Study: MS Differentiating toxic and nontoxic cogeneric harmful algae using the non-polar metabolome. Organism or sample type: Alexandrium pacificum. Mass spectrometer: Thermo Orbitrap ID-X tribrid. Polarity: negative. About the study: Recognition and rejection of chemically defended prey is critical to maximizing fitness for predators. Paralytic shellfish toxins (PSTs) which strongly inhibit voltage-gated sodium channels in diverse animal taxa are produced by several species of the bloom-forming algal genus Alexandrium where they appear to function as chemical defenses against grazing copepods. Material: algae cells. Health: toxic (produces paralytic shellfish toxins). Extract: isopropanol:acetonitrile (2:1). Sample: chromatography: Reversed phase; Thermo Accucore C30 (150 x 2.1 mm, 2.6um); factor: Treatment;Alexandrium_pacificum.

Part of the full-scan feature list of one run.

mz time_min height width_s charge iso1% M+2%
475.829 0.76 2.0e5 4 - - -
286.822 0.76 2.0e5 4 - - -
346.824 0.76 2.0e5 4 - - -
476.826 0.76 1.8e5 4 - - -
426.838 0.76 1.7e5 5 - - -
504.855 0.76 1.7e5 4 - - -
494.826 0.76 1.6e5 3 - - -
576.781 0.76 1.6e5 4 1 57 87
316.891 0.76 1.5e5 4 - - -
222.815 0.76 1.5e5 4 - - -
163.002 0.76 1.5e5 5 - - -
502.857 0.76 1.4e5 4 - - -
334.912 0.76 1.4e5 4 - - -
206.908 0.77 6.2e5 6 - - -
279.921 0.77 5.4e5 5 - - -
155.911 0.77 5.1e5 6 - - -
157.908 0.77 3.2e5 6 - - -
222.969 0.77 3.2e5 6 - - -
224.812 0.77 2.9e5 3 - - -
302.828 0.77 2.8e5 4 - - -
323.886 0.77 2.7e5 5 - - -
310.070 0.77 2.2e5 6 - - -
594.842 0.77 2.2e5 4 - - -
298.849 0.77 2.1e5 4 - - -
226.809 0.77 2.1e5 3 - - -
280.921 0.77 2.0e5 4 - - -
318.889 0.77 1.8e5 4 - - -
271.889 0.77 1.8e5 4 - - -
152.973 0.77 1.5e5 4 - - -
288.820 0.77 1.5e5 4 - - -
428.835 0.77 1.4e5 4 - - -
304.826 0.77 1.4e5 4 - - -
208.906 0.78 4.2e5 6 1 20 -
342.943 0.78 2.4e5 6 - - -
212.940 0.78 2.4e5 6 - - -
214.937 0.78 2.0e5 4 - - -
215.033 0.78 1.9e5 6 - - -
224.966 0.78 1.6e5 4 - - -
500.921 0.78 4.7e5 8 - - -
501.921 0.78 2.6e5 7 - - -
341.947 0.78 2.1e5 6 - - -
291.065 0.78 1.7e5 3 - - -
323.090 0.79 6.1e5 9 - - -
295.077 0.79 5.9e5 9 - - -
325.087 0.79 2.1e5 4 - - -
291.101 0.79 2.0e5 2 - - -
232.998 0.79 2.0e5 6 - - -
309.075 0.79 2.0e5 3 - - -
321.111 0.80 1.0e6 8 - - -
401.107 0.80 9.0e5 6 - - -
399.127 0.80 8.0e5 6 - - -
362.940 0.80 8.0e5 6 - - -
459.149 0.80 7.5e5 4 - - -
469.133 0.80 6.6e5 7 - - -
283.130 0.80 6.2e5 12 - - -
713.474 0.80 6.0e5 10 1 43 -
445.133 0.80 5.8e5 6 - - -
399.091 0.80 5.3e5 4 - - -
429.102 0.80 4.5e5 4 - - -
411.091 0.80 4.3e5 5 - - -
431.154 0.80 4.0e5 4 - - -
425.143 0.80 4.0e5 4 - - -
279.101 0.80 3.8e5 3 - - -
441.102 0.80 3.7e5 5 - - -
373.111 0.80 3.3e5 3 - - -
369.080 0.80 3.3e5 2 - - -
357.080 0.80 3.1e5 3 - - -
357.117 0.80 3.1e5 3 - - -
405.057 0.80 2.7e5 2 - - -
394.136 0.80 2.1e5 2 - - -
439.123 0.81 1.0e6 4 - - -
515.176 0.81 9.2e5 7 - - -
413.107 0.81 8.5e5 4 - - -
443.118 0.81 7.8e5 4 - - -
415.122 0.81 7.5e5 8 - - -
453.138 0.81 7.5e5 7 - - -
455.118 0.81 7.3e5 4 - - -
383.096 0.81 6.2e5 6 - - -
499.144 0.81 6.1e5 6 - - -
473.165 0.81 6.1e5 7 - - -
427.159 0.81 6.0e5 6 - - -
387.127 0.81 5.7e5 6 - - -
387.091 0.81 5.4e5 4 - - -
335.090 0.81 5.2e5 8 - - -
391.116 0.81 5.1e5 7 - - -
425.107 0.81 4.9e5 7 - - -
557.185 0.81 4.9e5 6 - - -
487.144 0.81 4.5e5 4 - - -
351.139 0.81 3.6e5 8 - - -
485.129 0.81 3.5e5 4 - - -
511.144 0.81 3.4e5 3 - - -
559.200 0.81 3.3e5 7 - - -
295.095 0.81 3.1e5 3 - - -
389.106 0.81 2.8e5 3 - - -
543.171 0.81 2.8e5 4 - - -
349.142 0.82 1.1e6 7 - - -
315.145 0.82 1.1e6 8 - - -
379.116 0.82 1.0e6 9 - - -
327.145 0.82 1.0e6 9 - - -
455.154 0.82 1.0e6 7 - - -
483.149 0.82 9.5e5 7 - - -
423.179 0.82 8.8e5 9 - - -
513.160 0.82 8.1e5 4 - - -
369.155 0.82 7.8e5 8 - - -
529.192 0.82 7.3e5 7 - - -
349.106 0.82 6.9e5 9 - - -
527.176 0.82 6.9e5 6 - - -
421.127 0.82 6.4e5 8 - - -
303.109 0.82 6.2e5 8 - - -
411.127 0.82 5.9e5 7 - - -
361.106 0.82 5.5e5 8 - - -
269.104 0.82 5.2e5 7 - - -
353.137 0.82 5.0e5 8 - - -
347.126 0.82 4.8e5 8 - - -
465.154 0.82 4.1e5 7 - - -
477.154 0.82 4.1e5 3 - - -
437.177 0.82 4.0e5 5 - - -
395.129 0.82 3.8e5 6 - - -
309.111 0.82 3.8e5 7 - - -
173.030 0.82 3.6e5 8 - - -
467.170 0.82 3.5e5 3 - - -
333.155 0.82 3.5e5 6 - - -
323.108 0.82 3.0e5 5 - - -
437.159 0.83 1.1e6 8 - - -
387.166 0.83 1.1e6 9 - - -
419.148 0.83 1.1e6 8 - - -
331.140 0.83 1.0e6 8 - - -
405.132 0.83 9.0e5 8 - - -
451.175 0.83 8.7e5 8 - - -
501.160 0.83 8.6e5 7 - - -
497.165 0.83 8.6e5 6 - - -
457.170 0.83 8.3e5 8 - - -
513.197 0.83 7.8e5 7 - - -
325.129 0.83 7.8e5 8 - - -
449.159 0.83 7.8e5 7 - - -
435.143 0.83 7.7e5 8 - - -
723.503 0.83 7.4e5 8 - - -
469.170 0.83 7.2e5 7 - - -
429.177 0.83 7.0e5 9 - - -
493.186 0.83 6.9e5 8 - - -
473.203 0.83 6.8e5 8 - - -
479.170 0.83 6.7e5 7 - - -
541.192 0.83 6.5e5 7 - - -
339.145 0.83 6.5e5 9 - - -
467.206 0.83 6.4e5 7 - - -
481.222 0.83 6.1e5 8 - - -
385.150 0.83 6.0e5 8 - - -
337.106 0.83 5.8e5 8 - - -
519.201 0.83 5.8e5 8 - - -
511.181 0.83 5.7e5 6 - - -
329.124 0.83 5.7e5 7 - - -
461.195 0.83 5.6e5 9 - - -
287.114 0.83 5.6e5 9 - - -
555.205 0.83 5.6e5 7 - - -
481.185 0.83 5.4e5 8 - - -
475.175 0.83 5.3e5 4 - - -
403.153 0.83 5.3e5 8 - - -
375.121 0.83 5.3e5 9 - - -
355.140 0.83 5.2e5 8 - - -
535.196 0.83 4.8e5 8 - - -
459.188 0.83 4.7e5 7 - - -
467.154 0.83 4.6e5 6 - - -
571.200 0.83 4.5e5 7 - - -
533.217 0.83 4.4e5 9 - - -
681.372 0.83 4.4e5 7 - - -
585.216 0.83 4.2e5 6 - - -
503.214 0.83 4.0e5 6 - - -
525.160 0.83 3.9e5 4 - - -
327.120 0.83 3.9e5 4 - - -
375.158 0.83 3.6e5 4 - - -
593.237 0.83 3.5e5 4 - - -
569.185 0.83 3.4e5 3 - - -
545.224 0.83 3.4e5 4 - - -
439.175 0.83 3.4e5 7 - - -
417.132 0.83 3.3e5 4 - - -
445.171 0.83 3.2e5 4 - - -
521.181 0.83 3.2e5 6 - - -
583.200 0.83 3.0e5 5 - - -
481.134 0.83 3.0e5 4 - - -
407.184 0.84 1.1e6 8 - - -
463.175 0.84 1.1e6 8 - - -
273.135 0.84 1.1e6 9 - - -
479.206 0.84 1.0e6 8 - - -
373.150 0.84 1.0e6 8 - - -
335.127 0.84 1.0e6 8 - - -
491.206 0.84 9.8e5 7 - - -
689.404 0.84 9.6e5 8 - - -
379.153 0.84 9.5e5 9 - - -
423.143 0.84 9.3e5 8 - - -
543.207 0.84 9.3e5 7 - - -
477.190 0.84 8.5e5 8 - - -
531.246 0.84 8.4e5 9 - - -
521.217 0.84 8.3e5 7 - - -
419.192 0.84 7.8e5 8 - - -
447.180 0.84 7.8e5 8 - - -
399.166 0.84 7.7e5 6 - - -
679.375 0.84 7.0e5 7 - - -
395.148 0.84 6.6e5 9 - - -
483.186 0.84 6.5e5 7 - - -
501.197 0.84 6.5e5 8 - - -
